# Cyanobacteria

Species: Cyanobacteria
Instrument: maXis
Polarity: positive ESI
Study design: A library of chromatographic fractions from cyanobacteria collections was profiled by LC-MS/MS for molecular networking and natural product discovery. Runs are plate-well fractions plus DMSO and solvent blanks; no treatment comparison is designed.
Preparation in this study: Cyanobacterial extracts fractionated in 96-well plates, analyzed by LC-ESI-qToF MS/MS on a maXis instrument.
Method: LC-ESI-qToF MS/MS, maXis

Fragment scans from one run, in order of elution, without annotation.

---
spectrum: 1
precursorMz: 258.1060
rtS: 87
peakList:
  107.083: 104
  120.927: 93
  133.954: 102
  134.955: 509
  174.030: 102
  178.945: 1000
  179.964: 269
  181.060: 99
  196.955: 159
  198.997: 123
  200.966: 110
  206.112: 127
  207.173: 120
  217.080: 140
  230.120: 123
  234.938: 95
  240.987: 95
  256.272: 112

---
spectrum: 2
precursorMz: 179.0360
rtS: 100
peakList:
  76.102: 123
  95.975: 135
  97.995: 76
  101.002: 1000
  102.997: 144
  106.997: 83
  107.993: 91
  128.064: 70
  134.955: 74
  136.999: 102
  138.001: 107
  138.112: 86
  149.999: 63
  155.971: 98
  159.970: 79
  161.119: 74
  162.976: 74

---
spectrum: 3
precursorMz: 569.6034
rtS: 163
peakList:
  215.059: 697
  223.092: 576
  256.935: 682
  289.104: 803
  316.158: 803
  327.238: 546
  341.042: 561
  355.203: 758
  380.928: 758
  387.178: 621
  399.946: 909
  409.020: 712
  452.965: 637
  493.835: 546
  501.910: 546
  506.153: 712
  522.113: 561
  556.699: 1000

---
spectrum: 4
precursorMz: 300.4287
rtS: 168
peakList:
  95.091: 283
  139.073: 364
  140.139: 338
  162.975: 1000
  182.934: 278
  189.088: 278
  193.950: 293
  209.156: 434
  224.142: 283
  227.119: 283
  235.163: 333
  239.132: 298
  240.986: 687
  242.135: 328
  243.999: 313
  263.734: 459
  275.933: 288
  282.148: 328

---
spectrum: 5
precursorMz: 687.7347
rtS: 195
peakList:
  213.085: 29
  238.133: 23
  314.188: 23
  321.164: 34
  343.225: 32
  353.169: 25
  355.189: 1000
  356.067: 24
  356.190: 358
  357.197: 75
  359.214: 29
  361.167: 24
  373.195: 123
  374.202: 27
  375.200: 26
  391.205: 23
  413.265: 24
  685.418: 24

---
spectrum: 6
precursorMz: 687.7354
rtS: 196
peakList:
  355.189: 1000
  356.192: 178
  357.198: 32
  373.198: 101
  374.198: 45

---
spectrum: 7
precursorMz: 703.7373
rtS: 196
peakList:
  175.108: 41
  201.082: 36
  310.191: 51
  341.176: 80
  354.178: 35
  355.188: 1000
  356.190: 323
  357.195: 48
  358.200: 37
  369.166: 48
  369.215: 40
  371.181: 472
  372.186: 130
  373.197: 281
  374.207: 65
  389.194: 94
  390.197: 35
  391.213: 35

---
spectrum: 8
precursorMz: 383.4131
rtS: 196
peakList:
  99.082: 30
  145.064: 51
  147.078: 36
  153.053: 38
  161.092: 31
  181.119: 37
  191.150: 32
  203.104: 1000
  204.108: 156
  205.129: 106
  220.107: 30
  231.106: 30
  248.099: 43
  259.153: 37
  271.167: 44
  347.187: 36
  367.288: 31
  381.260: 35

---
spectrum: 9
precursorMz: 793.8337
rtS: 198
peakList:
  173.027: 452
  219.107: 681
  249.106: 503
  291.149: 490
  293.138: 420
  345.173: 675
  355.211: 414
  373.205: 446
  389.190: 471
  390.198: 420
  391.204: 968
  393.222: 777
  411.197: 541
  423.195: 1000
  424.204: 516
  527.278: 420
  563.334: 420
  661.355: 752

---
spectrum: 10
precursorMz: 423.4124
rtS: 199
peakList:
  151.036: 512
  175.069: 129
  205.084: 171
  223.058: 337
  233.075: 144
  260.101: 158
  261.146: 577
  262.148: 161
  263.089: 266
  277.103: 482
  301.139: 126
  319.150: 270
  335.109: 182
  357.201: 136
  371.180: 118
  373.192: 121
  389.194: 1000
  390.195: 214

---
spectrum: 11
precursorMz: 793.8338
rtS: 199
peakList:
  161.058: 344
  193.087: 399
  245.114: 348
  269.115: 385
  277.137: 422
  303.133: 491
  329.178: 573
  357.204: 431
  375.221: 372
  391.204: 1000
  397.194: 348
  423.200: 968
  424.198: 372
  429.221: 537
  430.232: 362
  527.276: 399
  561.294: 431
  791.431: 358

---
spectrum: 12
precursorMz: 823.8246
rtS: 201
peakList:
  151.039: 60
  154.999: 70
  178.062: 59
  207.099: 63
  223.055: 129
  233.083: 120
  277.108: 153
  335.115: 68
  347.187: 61
  371.180: 83
  389.190: 104
  390.192: 73
  423.198: 1000
  423.267: 72
  424.203: 302
  425.209: 150
  426.212: 71
  821.426: 63

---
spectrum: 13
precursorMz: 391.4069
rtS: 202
peakList:
  149.020: 761
  165.051: 429
  167.034: 370
  191.071: 685
  247.141: 435
  249.145: 429
  265.098: 1000
  287.163: 527
  289.138: 342
  303.120: 647
  329.204: 386
  329.260: 364
  331.232: 353
  345.161: 424
  371.182: 446
  373.196: 478
  387.147: 462
  389.193: 772

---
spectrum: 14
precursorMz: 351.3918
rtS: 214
peakList:
  109.061: 222
  157.076: 252
  159.110: 222
  177.092: 242
  179.070: 321
  207.099: 1000
  215.144: 238
  219.135: 232
  222.123: 765
  261.145: 252
  263.122: 934
  275.167: 245
  291.164: 242
  315.192: 388
  316.209: 248
  323.102: 229
  332.224: 258
  349.199: 636

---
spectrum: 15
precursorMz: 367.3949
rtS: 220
peakList:
  147.079: 326
  153.053: 544
  159.043: 428
  179.071: 456
  187.109: 279
  197.132: 358
  205.121: 312
  207.097: 1000
  221.117: 623
  246.122: 335
  249.145: 479
  268.265: 461
  315.190: 339
  333.202: 730
  335.164: 293
  347.187: 321
  349.192: 353
  365.192: 409

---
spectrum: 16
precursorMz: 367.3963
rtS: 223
peakList:
  135.077: 45
  190.098: 46
  195.098: 78
  205.119: 51
  207.099: 1000
  208.103: 88
  221.115: 307
  222.116: 47
  235.132: 52
  242.137: 52
  249.109: 55
  261.110: 84
  267.116: 106
  279.119: 139
  317.209: 68
  333.202: 581
  334.203: 145
  349.193: 62

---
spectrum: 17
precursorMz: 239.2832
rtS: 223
peakList:
  111.039: 569
  122.094: 569
  133.103: 597
  134.032: 625
  139.044: 680
  152.014: 611
  162.973: 1000
  172.062: 597
  181.054: 653
  195.090: 597
  195.910: 611
  198.992: 750
  199.943: 736
  207.090: 625
  210.107: 597
  215.050: 583
  223.169: 611
  226.064: 611

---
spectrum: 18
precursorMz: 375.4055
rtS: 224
peakList:
  151.038: 136
  173.091: 139
  174.101: 116
  179.067: 162
  191.068: 1000
  192.074: 371
  202.092: 132
  246.123: 575
  247.125: 163
  271.167: 317
  287.126: 937
  288.131: 194
  293.173: 126
  357.203: 163
  358.214: 122
  359.221: 139
  373.177: 137
  373.196: 134

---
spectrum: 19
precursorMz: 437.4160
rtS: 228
peakList:
  131.082: 229
  179.071: 348
  194.089: 373
  199.144: 246
  223.103: 229
  255.053: 267
  277.932: 242
  282.180: 280
  289.147: 326
  347.142: 352
  361.152: 237
  391.201: 233
  401.231: 1000
  402.221: 305
  404.134: 220
  417.145: 229
  434.288: 322
  435.233: 746

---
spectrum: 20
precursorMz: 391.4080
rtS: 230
peakList:
  117.030: 37
  135.042: 60
  135.079: 35
  150.065: 42
  166.061: 45
  167.063: 53
  179.066: 57
  191.068: 1000
  192.071: 96
  195.067: 32
  245.116: 445
  246.118: 44
  247.131: 211
  248.141: 49
  262.118: 47
  263.089: 54
  287.164: 48
  303.117: 33

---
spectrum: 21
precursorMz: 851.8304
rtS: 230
peakList:
  194.091: 21
  202.037: 20
  435.234: 126
  437.194: 1000
  437.270: 36
  438.198: 295
  439.197: 70
  453.166: 22
  482.281: 23
  539.300: 23

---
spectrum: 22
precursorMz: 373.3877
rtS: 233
peakList:
  95.052: 404
  95.089: 366
  147.075: 540
  149.046: 335
  187.109: 547
  190.019: 317
  191.067: 876
  205.091: 342
  231.094: 677
  244.101: 441
  247.103: 522
  264.141: 323
  287.125: 1000
  287.165: 366
  288.129: 503
  293.184: 323
  295.164: 354
  329.166: 627

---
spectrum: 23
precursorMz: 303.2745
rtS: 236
peakList:
  132.091: 157
  135.081: 286
  135.115: 146
  143.082: 155
  153.091: 159
  157.101: 193
  165.092: 172
  169.104: 155
  185.092: 172
  199.110: 159
  201.157: 168
  217.122: 219
  239.162: 458
  263.102: 159
  283.205: 191
  299.201: 153
  301.152: 181
  301.216: 1000

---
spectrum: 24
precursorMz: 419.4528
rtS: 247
peakList:
  124.050: 333
  189.123: 327
  235.091: 614
  237.102: 407
  241.148: 360
  246.157: 347
  263.130: 367
  277.187: 373
  287.162: 847
  289.957: 367
  290.149: 427
  331.156: 1000
  333.901: 340
  375.221: 520
  399.253: 347
  402.226: 347
  403.251: 333
  417.222: 614

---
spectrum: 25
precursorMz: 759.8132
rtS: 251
peakList:
  151.035: 158
  205.084: 151
  237.120: 55
  250.080: 55
  263.083: 67
  287.158: 63
  357.210: 63
  363.205: 50
  390.203: 52
  390.270: 50
  391.210: 1000
  392.210: 327
  393.222: 129
  394.232: 61
  395.241: 63
  417.223: 50
  419.230: 59
  529.283: 51

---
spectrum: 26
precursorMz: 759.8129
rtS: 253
peakList:
  151.036: 213
  205.085: 123
  206.087: 35
  207.064: 23
  233.115: 27
  241.040: 23
  245.088: 22
  263.091: 69
  268.061: 23
  269.158: 30
  287.160: 48
  357.204: 44
  364.167: 25
  373.200: 29
  387.251: 23
  391.210: 1000
  392.213: 233
  393.225: 94

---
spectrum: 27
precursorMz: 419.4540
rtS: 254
peakList:
  157.061: 265
  175.071: 566
  179.067: 719
  234.119: 323
  235.091: 385
  246.161: 396
  247.129: 519
  276.173: 223
  278.147: 231
  287.159: 408
  288.162: 277
  290.146: 542
  291.117: 269
  331.152: 1000
  332.154: 327
  333.168: 408
  398.149: 281
  417.226: 904

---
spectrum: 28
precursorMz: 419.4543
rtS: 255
peakList:
  153.052: 442
  195.103: 229
  221.115: 295
  229.164: 234
  235.100: 229
  247.129: 351
  253.071: 264
  257.129: 243
  267.127: 251
  273.150: 355
  287.160: 550
  290.146: 338
  304.175: 260
  331.150: 1000
  345.166: 351
  371.201: 247
  401.232: 269
  417.225: 571

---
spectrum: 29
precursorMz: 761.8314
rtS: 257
peakList:
  118.038: 57
  151.036: 217
  245.082: 75
  263.090: 257
  281.072: 49
  287.159: 51
  357.172: 54
  357.205: 127
  375.215: 67
  391.209: 1000
  392.213: 214
  393.224: 154
  395.185: 100
  399.210: 47
  494.312: 50
  505.298: 52
  759.426: 112
  759.471: 95

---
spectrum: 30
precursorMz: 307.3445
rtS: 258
peakList:
  135.077: 401
  147.076: 86
  178.095: 781
  183.957: 83
  191.108: 81
  195.099: 79
  206.130: 74
  207.100: 1000
  209.111: 73
  219.100: 123
  231.178: 112
  233.117: 109
  235.133: 74
  247.126: 137
  248.004: 73
  271.167: 92
  289.176: 112
  305.163: 230
